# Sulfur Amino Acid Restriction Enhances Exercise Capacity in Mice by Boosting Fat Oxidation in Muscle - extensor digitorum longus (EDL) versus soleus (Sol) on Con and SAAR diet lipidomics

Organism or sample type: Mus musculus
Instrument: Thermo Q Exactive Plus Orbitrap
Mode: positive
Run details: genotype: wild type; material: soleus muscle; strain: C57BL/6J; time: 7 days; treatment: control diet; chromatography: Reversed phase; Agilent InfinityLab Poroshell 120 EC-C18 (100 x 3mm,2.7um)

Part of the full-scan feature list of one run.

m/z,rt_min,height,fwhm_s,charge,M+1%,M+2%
671.608,12.77,7.2e5,13,1,42,-
924.269,12.77,5.8e5,10,1,76,62
780.530,12.77,5.7e5,7,1,52,-
726.484,12.77,4.0e5,10,1,40,-
867.593,12.77,3.2e5,11,-,-,-
754.517,12.77,3.1e5,8,1,64,-
561.560,12.77,2.8e5,11,1,52,-
518.456,12.77,2.6e5,10,-,-,-
728.521,12.80,1.3e6,10,1,45,-
433.330,12.80,3.9e5,22,1,32,-
746.676,12.82,2.5e6,56,1,51,14
692.522,12.82,7.0e5,11,1,42,-
374.304,12.82,5.9e5,8,-,-,-
395.387,12.82,5.2e5,44,-,-,-
463.377,12.82,4.6e5,11,-,-,-
517.343,12.82,2.7e5,8,-,-,-
790.702,12.84,4.5e5,58,1,53,22
742.479,12.84,2.8e5,10,1,55,-
413.361,12.84,2.8e5,11,-,-,-
362.338,12.84,2.4e5,7,-,-,-
880.589,12.87,1.0e6,11,1,51,18
603.534,12.87,6.2e5,13,1,45,-
863.563,12.87,5.6e5,11,1,49,-
445.403,12.87,4.8e5,66,-,-,-
933.545,12.87,4.7e5,8,1,52,-
798.691,12.87,3.3e5,34,-,-,-
885.545,12.87,2.9e5,10,1,54,-
928.590,12.89,2.0e6,11,1,57,18
651.534,12.89,5.2e5,13,1,53,-
911.564,12.89,5.2e5,11,1,64,20
850.594,12.89,3.1e5,24,-,-,-
994.754,12.89,3.1e5,15,1,54,-
852.552,12.91,2.3e6,10,1,57,16
627.533,12.91,1.7e6,10,1,50,10
887.563,12.91,1.7e6,11,1,59,17
752.519,12.91,1.6e6,15,1,45,-
909.545,12.91,8.7e5,11,1,49,-
584.524,12.91,3.4e5,14,1,34,-
766.536,12.91,2.6e5,10,-,-,-
594.581,12.91,2.5e5,21,1,55,-
850.534,12.94,6.4e5,14,1,44,-
797.686,12.94,5.4e5,39,-,-,-
385.345,12.94,4.3e5,28,1,31,-
831.561,12.94,2.8e5,11,-,-,-
742.537,12.94,2.8e5,17,1,67,-
974.728,12.94,2.7e5,22,1,73,-
794.546,12.96,1.2e6,10,1,53,-
679.448,12.96,8.6e5,10,1,46,-
649.400,12.96,8.5e5,10,1,44,-
776.519,12.96,5.9e5,8,1,45,-
666.427,12.96,3.9e5,10,1,36,-
812.557,12.96,3.8e5,8,1,39,-
355.320,12.96,3.6e5,10,-,-,-
366.372,12.98,2.4e6,10,1,25,-
696.474,12.98,2.1e6,10,1,53,11
782.545,12.98,1.3e6,10,1,64,17
768.531,12.98,7.7e5,11,-,-,-
740.500,12.98,7.0e5,11,1,53,-
753.495,12.98,6.4e5,10,1,49,34
409.403,12.98,5.1e5,29,1,31,-
717.424,12.98,3.6e5,14,-,-,-
790.246,12.98,3.0e5,8,1,56,52
796.564,13.00,5.0e5,15,1,63,-
791.510,13.00,4.6e5,10,1,62,-
777.496,13.00,4.0e5,10,-,-,-
389.267,13.00,2.8e5,10,-,-,-
858.523,13.03,1.5e6,8,1,51,17
788.542,13.03,1.2e6,20,1,47,-
369.335,13.03,7.7e5,8,1,22,-
418.330,13.03,5.6e5,8,1,35,-
816.552,13.03,4.6e5,11,1,52,-
407.351,13.03,3.8e5,8,-,-,-
846.562,13.03,3.7e5,10,1,54,-
668.545,13.03,3.3e5,11,1,36,-
493.388,13.03,3.0e5,8,-,-,-
469.364,13.03,2.7e5,8,-,-,-
812.541,13.05,1.2e6,15,1,51,-
489.393,13.05,5.3e5,14,1,29,-
676.302,13.05,4.2e5,7,1,37,-
721.584,13.05,2.9e5,10,-,-,-
792.573,13.07,4.3e5,14,1,52,-
782.769,13.07,4.1e5,14,1,45,-
710.711,13.07,3.0e5,10,1,71,-
610.575,13.07,2.9e5,14,1,54,-
754.739,13.07,2.7e5,46,1,71,-
752.759,13.10,2.2e6,10,1,53,11
718.536,13.10,1.4e6,14,1,44,10
764.759,13.10,1.1e6,10,1,52,-
738.743,13.10,8.0e5,10,1,51,12
688.490,13.10,8.0e5,14,1,43,-
766.775,13.10,7.6e5,11,1,56,-
761.722,13.10,3.2e5,15,1,66,-
613.270,13.12,2.4e6,11,1,22,7
723.707,13.12,9.7e5,8,1,51,15
647.642,13.12,5.3e5,14,1,39,-
808.582,13.12,4.6e5,11,1,48,-
862.605,13.12,3.5e5,7,1,58,-
704.165,13.12,3.1e5,11,-,-,-
840.572,13.12,2.8e5,11,1,47,-
644.466,13.14,3.5e5,11,1,49,-
702.976,13.14,2.9e5,8,1,48,-
838.576,13.14,2.9e5,10,-,-,-
579.533,13.14,2.4e5,19,-,-,-
842.507,13.17,3.0e5,10,1,61,-
810.504,13.17,2.4e5,10,1,60,-
786.505,13.19,2.7e6,13,1,55,15
736.489,13.19,1.8e6,11,1,45,10
384.325,13.21,1.3e6,13,1,28,-
723.578,13.21,7.5e5,11,1,53,-
906.605,13.21,7.4e5,10,1,47,-
837.572,13.21,6.3e5,11,-,-,-
386.340,13.21,5.9e5,13,1,36,-
818.732,13.21,4.8e5,15,1,51,-
851.588,13.21,4.4e5,8,1,41,-
834.562,13.21,3.4e5,11,1,72,-
448.349,13.21,3.3e5,21,-,-,-
889.578,13.21,3.1e5,10,-,-,-
685.049,13.21,3.0e5,7,1,51,-
629.549,13.21,2.8e5,10,1,42,-
786.743,13.24,2.6e6,14,1,58,15
767.675,13.24,1.1e6,11,1,61,17
830.732,13.24,7.9e5,13,1,59,15
411.382,13.24,4.8e5,10,1,33,-
553.389,13.26,1.8e6,11,1,30,-
781.691,13.26,9.3e5,13,1,58,17
630.511,13.26,5.9e5,11,-,-,-
844.747,13.26,5.4e5,13,1,75,-
838.554,13.26,5.1e5,14,1,84,-
744.696,13.26,4.5e5,15,-,-,-
716.663,13.26,4.4e5,13,1,44,-
816.716,13.26,4.0e5,11,1,55,-
795.706,13.26,2.9e5,13,1,47,-
686.193,13.26,2.6e5,11,1,47,-
447.346,13.28,9.7e5,22,-,-,-
618.511,13.28,8.1e5,11,1,47,-
576.464,13.28,3.6e5,11,1,24,-
383.351,13.28,3.5e5,10,-,-,-
604.496,13.28,2.9e5,11,1,45,-
508.508,13.28,2.5e5,10,-,-,-
716.565,13.31,3.7e5,8,1,57,-
894.598,13.31,3.1e5,10,1,55,-
951.683,13.31,2.9e5,7,1,56,-
589.460,13.31,2.6e5,11,-,-,-
744.493,13.31,2.5e5,10,1,58,-
251.081,13.31,2.5e5,7,-,-,-
383.330,13.33,8.1e5,8,1,27,-
420.276,13.33,4.6e5,8,-,-,-
814.557,13.33,4.6e5,14,1,48,-
609.591,13.33,4.2e5,10,1,61,-
766.534,13.33,3.7e5,11,1,52,-
966.721,13.33,2.6e5,21,-,-,-
802.534,13.35,2.7e6,8,1,45,-
679.448,13.35,1.7e6,8,1,43,13
783.560,13.35,1.2e6,4,-,-,-
900.550,13.35,9.3e5,8,1,57,-
814.534,13.35,8.5e5,7,1,49,-
834.599,13.35,6.9e5,8,1,59,-
784.487,13.38,8.2e5,7,1,46,-
876.548,13.38,7.3e5,10,1,58,-
866.588,13.38,5.4e5,10,1,65,-
381.335,13.38,2.7e5,8,-,-,-
533.383,13.40,2.5e5,7,-,-,-
738.505,13.42,2.6e6,10,1,44,12
768.552,13.42,1.5e6,11,1,43,11
868.524,13.42,5.3e5,14,1,68,20
888.621,13.45,6.1e5,14,1,61,16
829.805,13.45,5.7e5,11,1,60,-
831.328,13.45,5.6e5,13,1,49,-
519.512,13.45,5.3e5,11,1,42,-
841.553,13.45,2.8e5,21,2,80,-
764.556,13.47,4.6e5,13,1,52,-
491.408,13.49,8.3e5,10,1,31,-
608.596,13.49,6.3e5,14,1,30,-
831.341,13.49,3.4e5,11,1,80,-
727.571,13.49,3.0e5,11,1,33,-
591.570,13.49,2.5e5,15,-,-,-
538.555,13.52,2.0e6,11,1,41,7
416.387,13.52,4.6e5,11,1,32,-
524.372,13.52,4.3e5,11,1,44,-
564.428,13.52,4.0e5,13,1,36,-
716.557,13.52,2.7e5,18,1,42,-
647.421,13.54,1.5e6,11,1,45,13
521.528,13.54,1.4e6,13,1,45,12
731.926,13.54,3.1e5,10,1,58,-
412.317,13.56,5.3e5,13,1,32,-
731.917,13.56,3.9e5,13,1,45,-
733.180,13.56,2.8e5,13,1,51,-
435.393,13.56,2.8e5,10,1,36,-
664.489,13.56,2.6e5,10,1,26,-
700.571,13.58,9.5e5,10,-,-,-
649.400,13.58,4.6e5,10,1,38,-
790.604,13.58,4.0e5,10,1,49,-
605.549,13.58,2.5e5,13,-,-,-
836.520,13.61,1.7e6,10,1,56,18
489.440,13.61,4.1e5,13,1,41,-
446.370,13.61,4.0e5,18,1,22,-
733.190,13.61,3.4e5,11,1,42,-
840.548,13.61,3.4e5,10,-,-,-
770.568,13.63,2.9e6,11,1,46,13
770.510,13.63,7.0e5,13,1,44,-
720.496,13.63,4.9e5,10,1,45,-
750.505,13.63,4.2e5,10,-,-,-
739.572,13.63,2.9e5,15,-,-,-
342.336,13.63,2.7e5,8,-,-,-
812.521,13.65,1.9e6,10,1,49,15
699.638,13.65,1.0e6,10,1,45,-
553.389,13.65,4.8e5,10,1,39,-
642.316,13.65,3.5e5,8,-,-,-
816.551,13.65,3.4e5,10,-,-,-
797.686,13.65,2.9e5,10,1,53,-
790.728,13.65,2.7e5,10,-,-,-
707.605,13.68,2.0e6,13,-,-,-
788.722,13.68,1.8e6,13,-,-,-
654.257,13.68,1.7e6,7,1,28,-
445.366,13.68,1.4e6,17,-,-,-
649.302,13.68,1.0e6,7,1,27,-
413.265,13.68,8.9e5,10,1,29,-
747.599,13.68,6.6e5,8,1,50,-
790.572,13.68,4.8e5,7,1,46,-
665.595,13.68,4.6e5,14,-,-,-
360.323,13.68,3.8e5,8,-,-,-
423.361,13.68,3.6e5,13,-,-,-
663.452,13.68,3.5e5,13,1,54,-
725.607,13.68,3.3e5,14,-,-,-
478.388,13.68,3.2e5,10,-,-,-
981.857,13.68,2.7e5,10,1,71,-
466.258,13.68,2.5e5,13,-,-,-
767.676,13.68,2.5e5,11,-,-,-
794.568,13.70,2.5e6,11,1,53,15
822.599,13.70,1.6e6,7,1,48,11
746.675,13.70,7.9e5,13,1,50,19
704.627,13.70,7.8e5,18,-,-,-
742.572,13.70,6.2e5,7,1,42,-
760.674,13.70,5.7e5,13,-,-,-
423.418,13.70,5.0e5,8,1,30,-
762.599,13.70,4.6e5,7,1,32,-
647.502,13.70,4.3e5,8,1,43,-
968.738,13.70,3.8e5,11,1,65,-
490.388,13.70,3.7e5,11,-,-,-
844.582,13.70,3.5e5,8,1,68,-
864.588,13.70,3.2e5,7,1,58,-
516.425,13.70,2.9e5,7,-,-,-
766.573,13.70,2.8e5,7,1,69,-
430.375,13.70,2.6e5,17,-,-,-
783.671,13.70,2.6e5,10,-,-,-
694.458,13.72,2.1e6,6,1,41,-
713.654,13.72,8.6e5,6,1,43,-
691.312,13.72,6.4e5,6,-,-,-
674.286,13.72,3.4e5,6,-,-,-
677.432,13.72,2.5e5,6,-,-,-
690.505,13.75,2.0e6,8,1,45,8
731.605,13.75,2.5e5,7,-,-,-
963.903,13.77,1.9e6,24,1,76,23
844.524,13.77,6.5e5,17,-,-,-
805.844,13.79,1.9e6,7,1,51,-
817.556,13.79,5.6e5,15,2,92,-
690.540,13.79,4.4e5,8,1,56,-
757.909,13.82,4.6e5,14,-,-,-
764.555,13.84,7.4e5,12,1,58,-
692.557,13.84,7.0e5,14,1,39,-
759.238,13.84,7.0e5,10,1,53,-
776.523,13.84,6.0e5,10,1,36,-
776.557,13.84,3.5e5,11,1,52,-
808.768,13.84,2.9e5,8,-,-,-
807.299,13.86,2.0e6,8,1,48,16
805.829,13.86,1.3e6,8,1,64,24
838.536,13.86,8.8e5,11,1,62,-
830.553,13.89,1.2e6,11,-,-,-
757.895,13.89,4.9e5,11,1,48,-
783.266,13.89,3.4e5,14,-,-,-
806.303,13.89,2.9e5,11,-,-,-
759.232,13.91,7.0e5,12,-,-,-
791.540,13.93,6.1e5,10,-,-,-
845.528,13.93,4.2e5,17,-,-,-
368.387,13.93,2.6e5,7,-,-,-
864.620,13.95,1.3e6,8,1,56,49
384.325,13.95,8.5e5,14,-,-,-
781.863,13.95,4.2e5,8,-,-,-
402.335,13.95,3.4e5,7,-,-,-
879.657,13.95,3.4e5,14,1,74,-
788.558,13.95,3.1e5,8,-,-,-
820.523,13.95,2.6e5,6,-,-,-
429.371,13.98,1.9e6,10,1,29,-
814.570,13.98,1.6e6,11,1,48,-
766.573,13.98,1.5e6,8,1,45,16
742.572,13.98,5.8e5,10,1,45,-
816.619,13.98,5.2e5,7,1,43,-
840.618,13.98,4.8e5,7,-,-,-
778.572,13.98,4.4e5,8,1,40,-
906.596,13.98,4.2e5,8,1,60,-
437.434,13.98,3.3e5,19,1,29,-
796.526,13.98,3.2e5,10,-,-,-
703.652,13.98,3.0e5,18,-,-,-
698.510,13.98,2.6e5,24,-,-,-
538.555,13.98,2.5e5,10,1,25,-
531.407,14.00,2.1e6,17,1,36,-
814.535,14.00,2.0e6,8,1,55,14
792.553,14.00,1.9e6,8,1,67,-
369.350,14.00,1.5e6,10,1,28,-
723.600,14.00,9.1e5,25,-,-,-
744.552,14.00,8.6e5,8,1,41,-
707.605,14.00,8.4e5,8,1,39,-
445.366,14.00,7.7e5,14,1,30,-
447.346,14.00,7.4e5,10,1,46,-
950.726,14.00,6.7e5,12,1,54,-
693.685,14.00,6.7e5,12,1,55,-
816.589,14.00,5.9e5,8,1,53,-
383.329,14.00,5.5e5,10,-,-,-
833.349,14.00,5.0e5,8,1,52,-
768.550,14.00,4.7e5,10,1,62,-
758.712,14.00,4.1e5,12,-,-,-
831.811,14.00,4.0e5,12,1,63,-
717.559,14.00,3.9e5,6,-,-,-
668.615,14.00,3.0e5,28,-,-,-
555.889,14.00,2.9e5,22,-,-,-
793.592,14.00,2.8e5,10,-,-,-
934.732,14.00,2.6e5,14,1,75,-
613.270,14.00,2.6e5,28,-,-,-
528.461,14.00,2.4e5,8,-,-,-
537.914,14.00,2.4e5,10,-,-,-
730.681,14.02,4.1e5,21,-,-,-
783.884,14.02,3.9e5,14,-,-,-
436.268,14.02,3.3e5,29,-,-,-
842.634,14.05,4.0e5,15,1,77,-
785.287,14.05,3.2e5,11,1,52,-
765.200,14.07,2.7e5,7,-,-,-
696.647,14.07,2.7e5,11,-,-,-
623.502,14.09,1.2e6,11,1,51,6
694.458,14.09,1.0e6,10,1,42,-
677.431,14.09,8.8e5,8,1,50,-
512.430,14.09,8.6e5,8,1,32,-
866.637,14.09,5.1e5,10,1,47,-
397.366,14.09,4.9e5,8,1,33,17
807.846,14.09,3.8e5,15,-,-,-
792.587,14.09,3.7e5,10,-,-,-
279.158,14.09,2.8e5,26,-,-,-
882.598,14.12,9.9e5,10,1,65,22
642.316,14.12,7.4e5,10,1,33,-
890.636,14.12,6.7e5,15,1,47,-
774.707,14.12,5.2e5,28,1,60,-
720.561,14.12,5.2e5,8,1,47,-
759.671,14.12,4.7e5,18,-,-,-
724.603,14.12,4.0e5,25,-,-,-
750.599,14.12,3.2e5,8,1,45,-
659.343,14.12,3.0e5,7,-,-,-
688.633,14.12,2.9e5,25,-,-,-
763.847,14.12,2.9e5,10,1,54,-
538.881,14.12,2.8e5,25,-,-,-
575.502,14.12,2.8e5,11,1,46,-
762.503,14.12,2.7e5,10,-,-,-
446.362,14.12,2.4e5,7,-,-,-
722.511,14.14,1.7e6,10,1,42,-
753.586,14.14,6.7e5,11,1,42,-
743.676,14.14,3.1e5,22,-,-,-
738.503,14.14,3.0e5,10,1,59,-
800.722,14.14,2.9e5,24,-,-,-
663.453,14.14,2.8e5,28,-,-,-
458.101,14.16,3.5e5,10,1,30,-
772.727,14.16,3.1e5,26,-,-,-
746.675,14.16,2.4e5,24,-,-,-
733.929,14.19,4.1e5,7,-,-,-
726.588,14.21,8.2e5,10,1,41,-
735.203,14.21,5.7e5,8,1,44,-
792.618,14.21,5.5e5,7,1,40,33
794.566,14.21,4.0e5,14,-,-,-
704.521,14.23,2.6e5,8,-,-,-
649.518,14.25,9.2e5,10,1,38,-
733.941,14.25,3.2e5,7,1,42,-
665.582,14.25,2.8e5,11,-,-,-
674.510,14.28,2.4e6,10,1,42,8
812.554,14.28,2.3e6,8,1,50,-
812.518,14.28,2.3e6,11,1,53,17
842.564,14.28,7.7e5,10,1,59,14
631.446,14.28,6.6e5,8,1,48,-
622.539,14.28,2.9e5,7,-,-,-
552.462,14.28,2.7e5,8,-,-,-
554.477,14.30,6.7e5,12,1,46,-
976.744,14.30,3.0e5,29,1,64,-
706.574,14.30,2.8e5,10,-,-,-
757.622,14.32,2.9e6,10,1,43,12
429.372,14.32,2.5e6,24,1,34,5
840.552,14.32,1.9e6,8,1,43,-
788.520,14.32,4.3e5,11,-,-,-
788.554,14.32,3.5e5,8,-,-,-
769.581,14.32,3.0e5,6,-,-,-
795.597,14.35,7.6e5,11,-,-,-
759.919,14.39,1.4e6,7,1,48,14
760.827,14.39,2.8e5,7,-,-,-
877.700,14.39,2.7e5,8,1,71,-
833.673,14.39,2.4e5,8,-,-,-
761.255,14.42,1.3e6,12,1,44,11
771.572,14.42,8.1e5,8,2,106,-
846.598,14.42,8.0e5,15,1,63,20
586.437,14.42,6.2e5,10,1,45,-
692.521,14.44,8.6e5,10,1,42,-
759.907,14.46,8.1e5,8,1,49,-
798.539,14.46,7.4e5,12,1,73,15
818.636,14.46,6.8e5,14,1,51,-
746.613,14.46,3.0e5,7,-,-,-
710.591,14.49,1.1e6,10,1,45,-
